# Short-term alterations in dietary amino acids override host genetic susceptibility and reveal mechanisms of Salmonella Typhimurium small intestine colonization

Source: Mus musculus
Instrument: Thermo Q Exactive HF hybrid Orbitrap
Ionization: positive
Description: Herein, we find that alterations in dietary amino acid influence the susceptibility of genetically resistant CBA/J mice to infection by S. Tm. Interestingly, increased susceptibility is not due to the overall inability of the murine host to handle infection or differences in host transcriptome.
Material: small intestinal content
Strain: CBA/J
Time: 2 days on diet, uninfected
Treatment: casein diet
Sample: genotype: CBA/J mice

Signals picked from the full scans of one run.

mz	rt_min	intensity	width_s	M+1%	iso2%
533.347	3.07	2.6e6	7	31	-
500.284	3.07	2.0e6	20	-	-
790.971	3.07	7.0e5	2	-	-
133.582	3.07	4.2e5	19	-	-
137.046	3.09	1.6e6	2	-	-
783.460	3.09	1.2e6	15	-	-
126.022	3.10	2.5e6	6	-	-
133.331	3.10	1.9e6	20	-	-
530.219	3.10	1.1e6	20	-	-
536.459	3.10	1.0e6	20	-	-
794.462	3.10	7.3e5	6	-	-
114.620	3.10	5.4e5	16	-	-
483.287	3.10	4.8e5	9	-	-
143.086	3.10	4.5e5	17	-	-
131.086	3.10	4.3e5	17	-	-
133.101	3.10	4.3e5	12	-	-
128.062	3.11	4.9e5	14	-	-
774.447	3.11	1.8e6	7	-	-
791.472	3.11	6.5e5	2	-	-
120.081	3.11	5.9e5	8	-	-
355.263	3.12	5.8e5	17	-	-
145.101	3.12	5.4e5	13	-	-
120.067	3.12	4.2e5	36	-	-
497.305	3.13	1.8e6	20	-	-
482.274	3.13	3.3e6	34	28	-
1032.092	3.13	2.3e6	16	53	-
463.271	3.13	2.1e6	20	-	-
559.341	3.13	1.3e6	18	-	-
873.434	3.13	1.2e6	8	41	-
74.096	3.13	1.0e6	6	-	-
501.288	3.13	7.3e5	17	-	-
129.070	3.13	5.2e5	12	-	-
115.054	3.13	4.3e5	8	-	-
1034.594	3.14	3.7e6	17	-	-
1040.605	3.14	2.8e6	16	-	-
114.730	3.14	1.1e6	16	-	-
516.281	3.14	6.2e5	9	-	-
1049.118	3.14	7.7e5	10	-	-
533.349	3.14	2.4e6	6	33	-
533.370	3.14	6.0e5	8	-	-
438.239	3.15	1.2e6	25	41	-
359.146	3.15	9.6e5	16	-	-
1040.103	3.16	2.6e6	16	-	-
782.458	3.16	2.2e6	16	90	-
114.619	3.16	2.0e6	17	-	-
1041.606	3.16	1.5e6	11	-	-
1035.595	3.16	1.2e6	14	-	-
533.276	3.16	6.6e5	5	21	-
799.484	3.16	5.3e5	5	-	-
533.378	3.16	5.3e5	1	-	-
537.327	3.17	9.9e5	19	-	-
516.277	3.17	5.6e5	13	-	-
133.329	3.17	2.8e6	19	-	-
536.334	3.17	2.5e6	20	-	-
105.070	3.17	6.6e5	18	-	-
652.338	3.17	5.8e5	8	44	-
530.206	3.17	4.8e5	20	-	-
1041.106	3.17	2.1e6	15	-	-
533.363	3.17	7.8e5	9	-	-
133.580	3.17	7.7e5	21	-	-
498.306	3.17	6.5e5	20	-	-
482.284	3.18	3.2e6	34	-	-
500.295	3.18	2.3e6	20	-	-
229.118	3.18	1.5e6	6	12	-
159.117	3.18	8.8e5	19	-	-
480.257	3.18	5.3e5	20	-	-
744.410	3.18	4.2e5	5	-	-
119.086	3.19	6.3e5	17	-	-
1029.575	3.20	2.1e6	16	65	-
232.154	3.20	1.4e6	8	15	-
394.161	3.20	5.0e5	6	-	-
533.349	3.21	2.4e6	2	29	-
533.295	3.21	1.2e6	20	23	-
516.317	3.21	8.1e5	6	-	-
1046.602	3.23	4.2e5	8	71	-
74.096	3.23	1.4e6	2	-	-
533.288	3.24	6.2e5	7	-	-
760.477	3.24	1.9e6	12	-	-
478.262	3.24	5.3e5	6	-	-
533.350	3.24	2.3e6	1	-	-
515.287	3.26	1.6e6	19	-	-
116.071	3.26	7.2e5	18	-	-
761.481	3.27	9.4e5	11	-	-
530.315	3.27	7.2e5	14	-	-
514.360	3.27	6.9e5	11	30	-
86.097	3.27	6.2e5	6	-	-
547.341	3.27	2.5e6	15	-	-
407.239	3.27	6.3e5	11	-	-
126.022	3.28	1.2e6	5	-	-
435.260	3.28	1.5e6	10	26	-
362.211	3.28	7.0e5	15	-	-
548.344	3.29	6.7e5	20	-	-
313.155	3.30	1.4e6	9	-	-
321.112	3.31	8.9e5	6	15	-
722.481	3.31	5.9e5	10	45	-
458.202	3.32	1.1e6	7	-	-
86.097	3.32	5.1e5	6	-	-
1028.563	3.32	4.4e5	16	-	-
203.103	3.33	7.5e5	5	13	-
74.096	3.33	2.5e6	6	-	-
401.276	3.34	6.4e5	14	-	-
429.307	3.34	1.4e6	8	24	-
269.107	3.34	4.3e5	9	-	-
379.242	3.35	4.2e5	7	-	-
513.271	3.36	8.9e5	13	-	-
115.070	3.36	7.3e5	8	-	-
1044.586	3.36	4.6e5	13	-	-
137.046	3.37	1.8e6	2	-	-
531.301	3.38	4.9e5	11	-	-
378.239	3.38	1.5e6	9	-	-
1027.559	3.38	7.5e5	17	-	-
102.128	3.39	5.2e5	14	-	-
494.258	3.39	4.2e5	12	-	-
74.096	3.39	2.5e6	5	-	-
459.318	3.39	6.6e5	13	26	-
512.268	3.40	3.1e6	13	-	-
319.185	3.40	4.6e5	8	-	-
530.298	3.40	3.6e6	13	-	-
480.298	3.40	4.3e5	9	-	-
318.181	3.41	2.4e6	8	-	-
415.291	3.41	9.4e5	16	-	-
352.166	3.41	7.1e5	9	-	-
342.239	3.42	1.9e6	17	-	-
531.291	3.42	5.1e5	9	-	-
253.093	3.44	5.5e5	6	-	-
769.365	3.44	2.3e6	12	43	-
193.134	3.44	4.2e5	8	-	-
392.148	3.45	9.3e5	5	17	-
537.320	3.45	4.4e5	7	29	-
480.257	3.45	4.3e5	5	-	-
302.196	3.45	4.2e5	6	15	-
771.381	3.47	2.8e6	12	-	-
138.049	3.47	8.4e5	7	-	-
166.072	3.48	4.9e5	7	-	-
330.239	3.49	3.0e6	6	21	-
772.384	3.49	1.3e6	12	-	-
279.170	3.50	2.0e6	14	-	-
768.385	3.50	5.7e5	7	-	-
534.352	3.51	7.7e5	3	-	-
74.096	3.52	1.1e6	2	-	-
227.143	3.52	6.1e5	3	-	-
534.352	3.53	1.1e6	2	-	-
533.281	3.54	1.1e6	3	-	-
560.335	3.55	5.1e5	2	-	-
516.318	3.55	5.4e5	6	-	-
516.281	3.56	5.7e5	7	-	-
534.352	3.57	1.4e6	3	-	-
533.270	3.57	4.9e5	6	-	-
516.339	3.57	4.4e5	8	40	-
533.388	3.59	5.2e5	2	-	-
794.462	3.59	4.8e5	8	53	-
91.055	3.59	8.3e5	5	-	-
534.297	3.59	6.2e5	14	-	-
533.261	3.59	4.6e5	2	-	-
516.340	3.59	5.2e5	8	-	-
209.132	3.60	2.4e6	6	-	-
350.207	3.60	4.4e5	8	-	-
157.101	3.60	1.3e6	5	15	-
534.352	3.61	1.8e6	2	-	-
114.620	3.61	7.7e5	14	-	-
533.370	3.61	1.3e6	1	-	-
126.022	3.61	1.3e6	8	-	-
1035.594	3.63	1.3e6	18	-	-
1033.092	3.63	1.2e6	4	-	-
185.133	3.63	8.7e5	17	-	-
500.295	3.64	2.9e6	20	-	-
464.274	3.64	1.1e6	13	-	-
533.094	3.64	6.5e5	18	-	-
117.070	3.64	5.1e5	12	-	-
464.263	3.65	1.0e6	18	-	-
516.318	3.65	7.6e5	4	-	-
1049.118	3.65	2.8e6	18	-	-
126.022	3.65	1.5e6	2	-	-
534.352	3.66	1.6e6	2	-	-
169.101	3.66	9.6e5	18	-	-
338.256	3.67	5.8e5	14	-	-
531.214	3.67	5.7e5	20	-	-
116.622	3.67	4.3e5	17	-	-
209.132	3.67	2.8e6	6	-	-
530.219	3.67	2.0e6	20	-	-
536.459	3.67	2.0e6	20	-	-
519.298	3.67	1.7e6	31	-	-
155.086	3.67	9.6e5	10	-	-
133.581	3.67	9.5e5	18	-	-
142.078	3.67	9.4e5	18	-	-
530.206	3.67	8.9e5	20	-	-
536.473	3.67	7.5e5	20	-	-
179.086	3.67	6.6e5	14	-	-
225.164	3.67	5.9e5	6	-	-
197.133	3.67	5.6e5	11	-	-
129.074	3.67	4.4e5	32	-	-
337.252	3.68	1.9e6	17	-	-
537.471	3.68	6.4e5	20	-	-
171.117	3.68	9.9e5	16	-	-
1036.596	3.68	4.3e5	13	-	-
1041.606	3.69	2.0e6	15	67	-
145.101	3.69	1.1e6	12	-	-
1032.091	3.69	2.1e6	16	-	-
534.352	3.69	1.6e6	2	-	-
91.055	3.69	1.1e6	15	-	-
